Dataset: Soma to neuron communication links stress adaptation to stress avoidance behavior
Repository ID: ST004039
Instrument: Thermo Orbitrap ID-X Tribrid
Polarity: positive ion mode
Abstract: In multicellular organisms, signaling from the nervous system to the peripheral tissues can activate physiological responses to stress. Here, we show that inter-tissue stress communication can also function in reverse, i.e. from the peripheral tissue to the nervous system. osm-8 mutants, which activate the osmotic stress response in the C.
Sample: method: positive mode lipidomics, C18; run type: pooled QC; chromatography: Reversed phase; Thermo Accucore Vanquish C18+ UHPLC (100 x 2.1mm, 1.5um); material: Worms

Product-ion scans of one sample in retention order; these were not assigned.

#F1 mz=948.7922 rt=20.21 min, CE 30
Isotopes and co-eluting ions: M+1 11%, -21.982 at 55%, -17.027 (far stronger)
228.788; 100 / 259.275; 100 / 133.923; 98 / 443.878; 97 / 334.138; 94 / 162.019; 91 / 322.681; 90

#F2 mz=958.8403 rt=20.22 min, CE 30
109.101; 100 / 695.536; 79 / 170.276; 74 / 140.841; 70

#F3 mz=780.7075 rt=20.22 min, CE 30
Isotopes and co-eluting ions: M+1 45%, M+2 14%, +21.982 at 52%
383.616; 100 / 104.763; 91 / 184.073; 85

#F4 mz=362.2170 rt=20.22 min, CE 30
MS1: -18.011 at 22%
88.112; 100 / 68.867; 49 / 102.128; 43 / 99.153; 42 / 346.291; 40 / 239.489; 38 / 55.871; 36 / 86.660; 36 / 164.334; 35

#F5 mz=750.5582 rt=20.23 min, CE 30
88.112; 100

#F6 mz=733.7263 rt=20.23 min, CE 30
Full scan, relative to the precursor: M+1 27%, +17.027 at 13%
88.112; 100 / 89.060; 94 / 123.869; 94

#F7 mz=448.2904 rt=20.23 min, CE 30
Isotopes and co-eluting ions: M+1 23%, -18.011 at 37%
88.112; 100 / 102.127; 18 / 71.910; 7 / 87.041; 7

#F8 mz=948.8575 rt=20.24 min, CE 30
127.709; 100 / 220.824; 90 / 214.128; 88

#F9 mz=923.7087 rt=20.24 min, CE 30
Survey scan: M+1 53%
923.710; 100 / 645.487; 8 / 621.485; 7 / 641.457; 6 / 599.515; 5

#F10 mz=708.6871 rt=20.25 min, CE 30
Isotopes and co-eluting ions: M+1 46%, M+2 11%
495.263; 100 / 88.112; 93 / 551.328; 73 / 97.101; 54 / 607.386; 52 / 446.420; 45

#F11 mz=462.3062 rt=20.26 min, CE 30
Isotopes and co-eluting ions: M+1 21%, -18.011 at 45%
88.112; 100 / 102.127; 57 / 88.990; 11 / 91.937; 9

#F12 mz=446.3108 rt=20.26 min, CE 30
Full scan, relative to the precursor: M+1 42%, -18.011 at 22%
88.112; 100 / 102.127; 43 / 259.241; 12 / 297.781; 9

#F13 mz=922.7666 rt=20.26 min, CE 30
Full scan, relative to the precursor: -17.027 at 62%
920.345; 100 / 922.762; 99 / 636.734; 91 / 645.477; 86 / 199.863; 84 / 605.546; 82 / 747.157; 80 / 183.815; 69

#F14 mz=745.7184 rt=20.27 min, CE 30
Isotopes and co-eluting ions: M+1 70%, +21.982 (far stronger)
133.086; 100 / 82.933; 81 / 429.808; 75

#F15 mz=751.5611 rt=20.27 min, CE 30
88.112; 100 / 89.115; 8 / 467.410; 4 / 535.473; 3

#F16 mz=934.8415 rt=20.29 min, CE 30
617.548; 100 / 121.102; 95 / 589.525; 68 / 603.535; 67 / 131.086; 59 / 685.302; 57 / 175.826; 55

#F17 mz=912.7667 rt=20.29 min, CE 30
575.501; 100 / 603.534; 33 / 121.101; 30 / 614.487; 22 / 702.108; 20 / 681.618; 19 / 151.147; 19 / 631.002; 18 / 609.483; 18

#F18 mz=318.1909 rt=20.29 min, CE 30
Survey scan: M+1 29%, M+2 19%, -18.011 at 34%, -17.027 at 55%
59.117; 100 / 155.855; 99 / 75.627; 95 / 75.459; 90 / 257.299; 88 / 267.731; 85 / 64.657; 80

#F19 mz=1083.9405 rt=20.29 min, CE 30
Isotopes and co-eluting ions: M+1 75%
589.559; 100 / 310.308; 64 / 643.055; 39 / 188.114; 39 / 790.297; 37

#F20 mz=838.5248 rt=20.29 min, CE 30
88.112; 100 / 102.128; 46 / 175.149; 27

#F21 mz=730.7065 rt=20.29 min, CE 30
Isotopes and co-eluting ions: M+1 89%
95.085; 100 / 102.128; 64 / 307.265; 61 / 169.969; 58 / 81.070; 57 / 88.112; 51 / 401.656; 42

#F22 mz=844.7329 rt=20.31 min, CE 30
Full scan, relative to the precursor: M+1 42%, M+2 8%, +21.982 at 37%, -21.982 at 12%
90.876; 100 / 91.759; 95 / 735.858; 92

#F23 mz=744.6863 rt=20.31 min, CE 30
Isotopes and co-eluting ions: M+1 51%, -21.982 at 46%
305.249; 100 / 81.070; 53 / 83.086; 48 / 95.085; 45 / 287.236; 42 / 98.920; 36 / 269.228; 36 / 543.522; 33

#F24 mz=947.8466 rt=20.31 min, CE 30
616.539; 100 / 627.526; 55 / 632.573; 50 / 109.101; 46 / 121.102; 41 / 262.734; 37

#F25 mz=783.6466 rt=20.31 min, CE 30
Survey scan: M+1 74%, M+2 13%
783.646; 100 / 515.405; 6 / 87.072; 5 / 493.426; 5 / 543.435; 4 / 521.457; 3 / 184.074; 2 / 102.127; 2 / 98.129; 2

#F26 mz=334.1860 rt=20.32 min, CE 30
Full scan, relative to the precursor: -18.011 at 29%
264.121; 100 / 254.964; 79 / 96.014; 74 / 129.919; 71

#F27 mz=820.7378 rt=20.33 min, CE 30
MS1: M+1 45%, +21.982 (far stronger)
562.487; 100 / 184.074; 98 / 561.487; 85 / 109.102; 70 / 407.980; 62

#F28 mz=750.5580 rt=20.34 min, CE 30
88.112; 100 / 102.128; 4

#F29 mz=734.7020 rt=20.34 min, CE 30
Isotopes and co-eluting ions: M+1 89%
320.146; 100 / 680.469; 86 / 128.011; 80 / 419.713; 77 / 616.472; 77 / 158.995; 76

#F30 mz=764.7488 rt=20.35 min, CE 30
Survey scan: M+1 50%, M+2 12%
102.128; 100 / 88.112; 32

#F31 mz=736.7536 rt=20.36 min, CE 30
88.112; 100 / 195.854; 15 / 111.759; 14 / 141.024; 14 / 177.265; 14

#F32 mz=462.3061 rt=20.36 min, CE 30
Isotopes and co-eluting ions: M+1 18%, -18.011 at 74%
88.112; 100 / 102.128; 48 / 269.009; 10 / 226.266; 9

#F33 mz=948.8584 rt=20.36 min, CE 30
482.055; 100 / 371.881; 97 / 615.141; 94 / 259.852; 89

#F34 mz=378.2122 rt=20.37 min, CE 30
88.112; 100 / 101.532; 52 / 182.415; 43 / 92.853; 42 / 249.649; 37

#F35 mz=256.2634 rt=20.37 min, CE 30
256.263; 100 / 194.010; 18 / 52.595; 13

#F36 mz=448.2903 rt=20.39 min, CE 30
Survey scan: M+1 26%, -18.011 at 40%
88.112; 100 / 102.128; 24 / 252.044; 8 / 101.983; 7

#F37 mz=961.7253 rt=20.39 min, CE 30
340.320; 100 / 659.498; 16 / 283.262; 13 / 123.117; 11 / 637.520; 8 / 376.364; 7 / 665.464; 7 / 525.917; 7

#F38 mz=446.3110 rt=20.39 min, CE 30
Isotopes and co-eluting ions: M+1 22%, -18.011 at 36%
88.112; 100 / 102.128; 30 / 74.097; 11 / 50.017; 9

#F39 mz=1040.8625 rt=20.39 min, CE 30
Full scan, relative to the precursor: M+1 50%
427.399; 100 / 1012.549; 95 / 497.833; 86 / 319.291; 84

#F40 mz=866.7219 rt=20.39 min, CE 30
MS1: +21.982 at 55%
287.237; 100 / 250.253; 84 / 866.727; 75 / 551.501; 67 / 109.101; 60 / 853.874; 55 / 752.107; 52 / 723.945; 51 / 95.086; 51 / 240.179; 48

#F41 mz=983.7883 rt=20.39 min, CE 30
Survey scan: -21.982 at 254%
310.312; 100 / 311.315; 45 / 577.555; 44 / 307.300; 42 / 801.713; 39 / 534.936; 31 / 675.294; 31

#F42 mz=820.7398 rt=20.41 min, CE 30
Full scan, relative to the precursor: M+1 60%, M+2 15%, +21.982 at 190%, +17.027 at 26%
88.112; 100 / 184.073; 98 / 523.451; 96 / 141.951; 77 / 577.528; 70

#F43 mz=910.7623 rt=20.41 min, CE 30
95.085; 100 / 589.520; 85 / 587.501; 78 / 109.101; 71 / 754.834; 68 / 113.058; 65 / 155.843; 63

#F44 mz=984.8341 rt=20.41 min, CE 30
577.556; 100 / 310.310; 67 / 123.115; 6 / 737.902; 5 / 426.421; 5 / 588.733; 5

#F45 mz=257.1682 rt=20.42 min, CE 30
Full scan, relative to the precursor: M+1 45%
257.168; 100 / 207.873; 12 / 52.621; 11 / 86.754; 11

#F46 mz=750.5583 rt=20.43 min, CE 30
88.112; 100 / 102.128; 5

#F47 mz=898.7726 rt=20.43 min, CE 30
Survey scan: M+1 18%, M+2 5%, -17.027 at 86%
95.086; 100 / 594.560; 93 / 519.445; 91 / 109.101; 84 / 94.995; 79

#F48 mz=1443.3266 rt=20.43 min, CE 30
580.390; 100 / 240.527; 92 / 211.014; 76

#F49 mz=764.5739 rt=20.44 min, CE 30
88.112; 100 / 102.127; 23 / 89.115; 4

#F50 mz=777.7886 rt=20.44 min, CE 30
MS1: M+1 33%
102.128; 100 / 103.131; 7 / 493.425; 4 / 549.490; 4 / 535.471; 3 / 521.459; 3

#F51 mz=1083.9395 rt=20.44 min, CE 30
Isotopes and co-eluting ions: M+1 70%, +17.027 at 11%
310.311; 100 / 307.299; 93 / 590.570; 50 / 311.316; 50 / 651.283; 33 / 744.301; 31 / 163.173; 30 / 121.101; 29 / 308.302; 29 / 202.174; 28

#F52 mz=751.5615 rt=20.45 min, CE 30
88.112; 100 / 89.115; 10 / 102.127; 8 / 101.806; 5 / 116.479; 4 / 92.175; 4 / 85.182; 4

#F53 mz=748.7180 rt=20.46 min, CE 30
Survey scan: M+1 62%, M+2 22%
286.538; 100 / 81.539; 100 / 88.112; 98 / 166.050; 88 / 102.128; 82

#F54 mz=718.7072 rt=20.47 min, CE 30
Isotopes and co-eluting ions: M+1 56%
88.112; 100 / 102.127; 48 / 418.757; 48 / 108.899; 41

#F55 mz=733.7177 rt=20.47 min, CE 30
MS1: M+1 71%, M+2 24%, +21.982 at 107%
421.948; 100 / 102.128; 97 / 145.430; 90 / 114.834; 88 / 171.322; 88 / 204.548; 85 / 146.766; 80 / 125.010; 78

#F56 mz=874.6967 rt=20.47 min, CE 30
874.694; 100 / 606.462; 11 / 95.086; 10 / 576.505; 10 / 575.501; 10 / 250.253; 8 / 286.330; 7 / 474.262; 6 / 96.939; 6

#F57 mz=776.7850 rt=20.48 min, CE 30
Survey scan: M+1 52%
102.127; 100 / 88.112; 12

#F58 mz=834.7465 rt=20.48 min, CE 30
562.493; 100 / 563.491; 99 / 535.468; 81 / 109.101; 81 / 95.085; 71 / 121.101; 67 / 534.463; 64 / 548.473; 55 / 284.816; 48

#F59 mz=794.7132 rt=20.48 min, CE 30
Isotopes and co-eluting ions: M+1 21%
550.490; 100 / 509.448; 75 / 552.502; 72 / 551.489; 70 / 510.457; 62 / 537.477; 57 / 109.101; 55 / 95.085; 55 / 508.443; 54 / 536.474; 49 / 549.481; 47 / 135.117; 47 / 97.101; 43 / 534.465; 42

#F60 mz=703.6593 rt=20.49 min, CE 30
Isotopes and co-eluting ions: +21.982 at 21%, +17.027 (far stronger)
97.101; 100 / 111.116; 67 / 83.086; 53 / 85.101; 28 / 125.133; 27 / 263.237; 20 / 81.070; 18 / 133.086; 17 / 109.101; 15 / 95.086; 12 / 123.116; 11 / 135.117; 11 / 245.226; 11 / 88.112; 10
